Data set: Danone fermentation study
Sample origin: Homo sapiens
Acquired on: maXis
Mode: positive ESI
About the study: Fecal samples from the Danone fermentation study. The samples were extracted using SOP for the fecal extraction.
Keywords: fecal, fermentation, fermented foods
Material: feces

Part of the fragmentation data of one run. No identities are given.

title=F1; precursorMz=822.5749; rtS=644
No. | m/z (Th) | Relative
1 | 87.0437 | 201
2 | 545.3618 | 103
3 | 583.4354 | 99
4 | 802.8895 | 430
5 | 803.2231 | 126
6 | 803.5613 | 183
7 | 806.9194 | 140
8 | 819.0928 | 112
9 | 819.9083 | 219
10 | 820.2325 | 160
11 | 820.2807 | 126
12 | 820.5742 | 531
13 | 820.9136 | 404
14 | 822.5764 | 1000

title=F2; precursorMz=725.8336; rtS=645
No. | m/z (Th) | Relative
1 | 87.0421 | 45
2 | 117.0906 | 36
3 | 325.2214 | 48
4 | 685.4371 | 109
5 | 686.4443 | 40
6 | 706.1483 | 63
7 | 706.4932 | 72
8 | 706.8231 | 36
9 | 707.1568 | 33
10 | 723.1705 | 82
11 | 723.5033 | 91
12 | 723.8492 | 131
13 | 724.1790 | 128
14 | 725.8341 | 1000

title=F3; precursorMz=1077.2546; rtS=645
No. | m/z (Th) | Relative
1 | 87.0440 | 74
2 | 621.4264 | 50
3 | 911.6373 | 33
4 | 1047.7308 | 37
5 | 1048.2592 | 37
6 | 1052.7188 | 34
7 | 1053.2139 | 46
8 | 1073.2419 | 75
9 | 1073.7534 | 94
10 | 1074.2534 | 236
11 | 1074.7604 | 168
12 | 1075.2649 | 49
13 | 1075.7260 | 670
14 | 1077.2493 | 1000

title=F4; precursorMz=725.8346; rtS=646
No. | m/z (Th) | Relative
1 | 81.0329 | 26
2 | 87.0439 | 25
3 | 117.0901 | 27
4 | 325.2219 | 26
5 | 438.2885 | 26
6 | 685.4403 | 36
7 | 686.4417 | 24
8 | 706.1516 | 36
9 | 706.4891 | 55
10 | 723.1670 | 56
11 | 723.5050 | 60
12 | 723.8451 | 92
13 | 724.1830 | 91
14 | 725.8333 | 1000

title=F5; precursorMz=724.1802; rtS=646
No. | m/z (Th) | Relative
1 | 81.0310 | 455
2 | 87.0432 | 724
3 | 99.0782 | 428
4 | 117.0914 | 508
5 | 175.1320 | 577
6 | 438.2896 | 428
7 | 447.2943 | 589
8 | 467.3081 | 689
9 | 505.3357 | 472
10 | 679.4647 | 714
11 | 685.4362 | 890
12 | 706.4802 | 399
13 | 721.5023 | 428
14 | 724.1758 | 1000

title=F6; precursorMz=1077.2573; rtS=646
No. | m/z (Th) | Relative
1 | 87.0447 | 73
2 | 203.1264 | 30
3 | 206.1472 | 21
4 | 313.2015 | 22
5 | 1048.2366 | 38
6 | 1054.2295 | 23
7 | 1073.2467 | 55
8 | 1073.7524 | 67
9 | 1074.2679 | 140
10 | 1074.7832 | 131
11 | 1075.2739 | 57
12 | 1075.3721 | 29
13 | 1075.7264 | 584
14 | 1077.2518 | 1000

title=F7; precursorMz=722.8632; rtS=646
No. | m/z (Th) | Relative
1 | 101.0966 | 501
2 | 117.0909 | 568
3 | 157.1217 | 424
4 | 175.1304 | 413
5 | 247.8292 | 546
6 | 305.8698 | 598
7 | 325.2241 | 465
8 | 331.2155 | 546
9 | 371.2447 | 457
10 | 389.2558 | 457
11 | 438.2863 | 416
12 | 563.3735 | 493
13 | 679.4682 | 928
14 | 685.4410 | 1000

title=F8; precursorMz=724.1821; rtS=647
No. | m/z (Th) | Relative
1 | 87.0436 | 408
2 | 99.0813 | 363
3 | 117.0901 | 351
4 | 389.2508 | 345
5 | 409.2673 | 380
6 | 438.2912 | 437
7 | 447.2948 | 472
8 | 496.3348 | 504
9 | 505.3362 | 482
10 | 621.4213 | 491
11 | 679.4677 | 570
12 | 685.4421 | 670
13 | 686.4540 | 292
14 | 724.1857 | 1000

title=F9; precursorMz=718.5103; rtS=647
No. | m/z (Th) | Relative
1 | 81.0307 | 407
2 | 117.0927 | 427
3 | 175.1323 | 402
4 | 409.2685 | 387
5 | 438.2877 | 455
6 | 447.2893 | 631
7 | 467.3073 | 528
8 | 505.3347 | 327
9 | 554.3744 | 312
10 | 563.3801 | 505
11 | 621.4219 | 327
12 | 715.4841 | 542
13 | 715.8170 | 1000
14 | 716.1556 | 749

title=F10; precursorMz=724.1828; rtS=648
No. | m/z (Th) | Relative
1 | 81.0299 | 298
2 | 87.0434 | 439
3 | 117.0901 | 327
4 | 325.2199 | 357
5 | 389.2527 | 315
6 | 409.2705 | 420
7 | 438.2930 | 451
8 | 467.3117 | 320
9 | 505.3382 | 461
10 | 563.3833 | 306
11 | 621.4183 | 439
12 | 679.4649 | 411
13 | 685.4419 | 573
14 | 724.1852 | 1000

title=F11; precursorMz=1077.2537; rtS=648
No. | m/z (Th) | Relative
1 | 87.0449 | 28
2 | 621.4136 | 24
3 | 679.4586 | 22
4 | 795.5449 | 24
5 | 853.5982 | 26
6 | 911.6262 | 37
7 | 1028.7205 | 16
8 | 1073.2559 | 23
9 | 1073.7556 | 40
10 | 1074.2617 | 73
11 | 1074.7803 | 111
12 | 1075.2600 | 49
13 | 1075.7277 | 239
14 | 1077.2570 | 1000

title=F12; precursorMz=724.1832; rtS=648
No. | m/z (Th) | Relative
1 | 99.0788 | 224
2 | 117.0908 | 334
3 | 175.1328 | 280
4 | 186.1234 | 223
5 | 409.2682 | 224
6 | 438.2903 | 229
7 | 447.2932 | 337
8 | 467.3089 | 214
9 | 496.3293 | 215
10 | 563.3749 | 296
11 | 621.4222 | 218
12 | 679.4639 | 284
13 | 685.4386 | 426
14 | 724.1830 | 1000

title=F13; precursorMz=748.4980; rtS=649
No. | m/z (Th) | Relative
1 | 365.1358 | 140
2 | 724.8192 | 126
3 | 725.1526 | 181
4 | 725.4995 | 743
5 | 725.8326 | 838
6 | 726.1705 | 1000
7 | 726.5068 | 301
8 | 727.1812 | 87
9 | 744.5087 | 179
10 | 744.8452 | 226
11 | 745.1782 | 82
12 | 745.5257 | 112
13 | 745.8395 | 83
14 | 748.5005 | 89

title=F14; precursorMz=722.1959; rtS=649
No. | m/z (Th) | Relative
1 | 117.0910 | 1000
2 | 157.1214 | 598
3 | 175.1336 | 593
4 | 267.1782 | 482
5 | 325.2218 | 498
6 | 389.2513 | 508
7 | 438.2878 | 713
8 | 447.2930 | 606
9 | 467.3104 | 501
10 | 496.3332 | 552
11 | 505.3375 | 761
12 | 563.3783 | 495
13 | 621.4222 | 446
14 | 679.4608 | 567

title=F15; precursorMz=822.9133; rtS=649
No. | m/z (Th) | Relative
1 | 389.2553 | 148
2 | 487.3210 | 117
3 | 496.8221 | 111
4 | 725.4983 | 119
5 | 803.2233 | 136
6 | 818.8976 | 103
7 | 819.5695 | 97
8 | 819.8988 | 157
9 | 820.2446 | 232
10 | 820.5730 | 398
11 | 820.9178 | 406
12 | 821.0595 | 175
13 | 821.2471 | 405
14 | 822.9065 | 1000

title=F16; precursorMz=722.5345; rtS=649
No. | m/z (Th) | Relative
1 | 81.0309 | 572
2 | 87.0432 | 430
3 | 117.0911 | 1000
4 | 380.2504 | 517
5 | 389.2542 | 592
6 | 409.2724 | 544
7 | 438.2873 | 682
8 | 447.2961 | 813
9 | 467.3069 | 596
10 | 525.3535 | 437
11 | 554.3806 | 404
12 | 563.3824 | 497
13 | 621.4241 | 460
14 | 679.4629 | 988

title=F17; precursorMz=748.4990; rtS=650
No. | m/z (Th) | Relative
1 | 337.1075 | 62
2 | 524.3433 | 57
3 | 725.1642 | 57
4 | 725.2892 | 57
5 | 725.4973 | 876
6 | 725.8350 | 1000
7 | 726.1688 | 691
8 | 726.5021 | 287
9 | 726.8408 | 65
10 | 744.1578 | 104
11 | 744.4969 | 112
12 | 745.1823 | 179
13 | 745.5214 | 132
14 | 748.5031 | 73

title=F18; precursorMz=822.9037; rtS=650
No. | m/z (Th) | Relative
1 | 87.0438 | 155
2 | 99.0794 | 103
3 | 337.1086 | 85
4 | 679.4631 | 89
5 | 802.8900 | 140
6 | 803.2248 | 129
7 | 819.5912 | 114
8 | 819.9003 | 101
9 | 819.9448 | 85
10 | 820.2278 | 185
11 | 820.5851 | 329
12 | 820.9235 | 426
13 | 821.2451 | 158
14 | 822.9104 | 1000

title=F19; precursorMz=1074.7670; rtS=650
No. | m/z (Th) | Relative
1 | 87.0428 | 133
2 | 99.0808 | 186
3 | 505.3326 | 173
4 | 563.3768 | 204
5 | 679.4559 | 231
6 | 795.5450 | 169
7 | 853.5726 | 123
8 | 853.6048 | 151
9 | 854.5970 | 126
10 | 911.6324 | 121
11 | 1053.2106 | 101
12 | 1072.3068 | 100
13 | 1072.8025 | 103
14 | 1074.7776 | 1000

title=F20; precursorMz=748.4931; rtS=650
No. | m/z (Th) | Relative
1 | 337.1038 | 51
2 | 725.1387 | 68
3 | 725.5030 | 752
4 | 725.8343 | 1000
5 | 726.1661 | 475
6 | 726.5050 | 168
7 | 727.1815 | 56
8 | 744.5168 | 66
9 | 744.8373 | 169
10 | 745.1740 | 79
11 | 745.5265 | 79
12 | 746.5073 | 51
13 | 746.5464 | 45
14 | 746.8703 | 49

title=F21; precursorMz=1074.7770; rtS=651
No. | m/z (Th) | Relative
1 | 99.0806 | 207
2 | 447.3421 | 109
3 | 505.3400 | 205
4 | 737.5018 | 239
5 | 795.5560 | 216
6 | 796.5461 | 151
7 | 853.6011 | 119
8 | 854.5860 | 149
9 | 911.6255 | 159
10 | 970.6724 | 151
11 | 1071.8107 | 126
12 | 1072.8278 | 109
13 | 1073.2661 | 140
14 | 1074.7797 | 1000

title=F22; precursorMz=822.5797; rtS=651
No. | m/z (Th) | Relative
1 | 87.0415 | 48
2 | 99.0795 | 56
3 | 389.2504 | 59
4 | 554.3666 | 69
5 | 583.3935 | 51
6 | 787.0614 | 49
7 | 803.2192 | 80
8 | 818.5772 | 75
9 | 819.9213 | 79
10 | 820.2391 | 146
11 | 820.5668 | 268
12 | 820.9200 | 160
13 | 821.0714 | 65
14 | 822.5685 | 1000

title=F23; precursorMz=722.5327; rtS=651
No. | m/z (Th) | Relative
1 | 117.0918 | 887
2 | 247.8317 | 572
3 | 267.1754 | 495
4 | 325.2201 | 690
5 | 389.2507 | 543
6 | 409.2685 | 583
7 | 438.2891 | 708
8 | 447.2947 | 910
9 | 467.3094 | 646
10 | 505.3370 | 723
11 | 525.3506 | 688
12 | 563.3755 | 506
13 | 621.4181 | 620
14 | 679.4566 | 1000

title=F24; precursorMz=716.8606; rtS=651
No. | m/z (Th) | Relative
1 | 117.0905 | 600
2 | 175.1332 | 580
3 | 215.1434 | 566
4 | 247.8324 | 718
5 | 267.1782 | 978
6 | 389.2523 | 546
7 | 409.2693 | 645
8 | 438.2906 | 901
9 | 447.2954 | 1000
10 | 467.3105 | 428
11 | 505.3365 | 811
12 | 525.3478 | 634
13 | 563.3702 | 676
14 | 583.4006 | 527

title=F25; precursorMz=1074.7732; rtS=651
No. | m/z (Th) | Relative
1 | 175.1319 | 325
2 | 389.2516 | 306
3 | 447.2904 | 290
4 | 563.3785 | 394
5 | 621.4199 | 344
6 | 679.4619 | 303
7 | 737.5001 | 347
8 | 738.5080 | 338
9 | 795.5272 | 353
10 | 796.5535 | 325
11 | 854.5917 | 641
12 | 911.6367 | 568
13 | 912.6465 | 297
14 | 1074.7734 | 1000

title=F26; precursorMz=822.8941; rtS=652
No. | m/z (Th) | Relative
1 | 267.1718 | 341
2 | 583.3943 | 410
3 | 621.4180 | 298
4 | 725.8282 | 420
5 | 802.8891 | 293
6 | 803.2194 | 303
7 | 803.5586 | 322
8 | 806.5434 | 341
9 | 815.2545 | 415
10 | 819.9016 | 1000
11 | 820.2119 | 478
12 | 820.5632 | 922
13 | 820.9108 | 854
14 | 821.2491 | 629

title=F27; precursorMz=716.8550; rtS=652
No. | m/z (Th) | Relative
1 | 117.0893 | 992
2 | 175.1314 | 430
3 | 267.1785 | 825
4 | 325.2191 | 645
5 | 380.2424 | 578
6 | 409.2688 | 524
7 | 438.2867 | 780
8 | 447.2971 | 1000
9 | 467.3113 | 866
10 | 496.3385 | 500
11 | 505.3388 | 535
12 | 525.3580 | 591
13 | 621.4185 | 479
14 | 679.4640 | 427

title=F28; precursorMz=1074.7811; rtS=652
No. | m/z (Th) | Relative
1 | 117.0895 | 118
2 | 157.1034 | 107
3 | 233.1738 | 99
4 | 447.2952 | 125
5 | 563.3807 | 176
6 | 621.4146 | 151
7 | 679.4566 | 159
8 | 737.4998 | 206
9 | 795.5572 | 155
10 | 853.5916 | 115
11 | 854.5944 | 152
12 | 911.6345 | 234
13 | 969.6812 | 114
14 | 1074.7784 | 1000

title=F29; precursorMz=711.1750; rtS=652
No. | m/z (Th) | Relative
1 | 99.0799 | 152
2 | 101.0937 | 128
3 | 137.1041 | 167
4 | 175.1325 | 162
5 | 254.1855 | 99
6 | 318.2227 | 132
7 | 337.1075 | 174
8 | 365.1362 | 1000
9 | 366.1396 | 490
10 | 367.1442 | 138
11 | 447.2933 | 140
12 | 505.3392 | 146
13 | 707.8149 | 162
14 | 709.4851 | 134

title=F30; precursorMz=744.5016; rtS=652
No. | m/z (Th) | Relative
1 | 87.0434 | 101
2 | 200.1183 | 84
3 | 337.1028 | 148
4 | 725.4955 | 1000
5 | 725.7114 | 81
6 | 725.8321 | 920
7 | 725.9098 | 88
8 | 726.1003 | 90
9 | 726.1679 | 753
10 | 726.5182 | 348
11 | 741.4860 | 116
12 | 742.5256 | 106
13 | 742.8612 | 206
14 | 744.5007 | 564
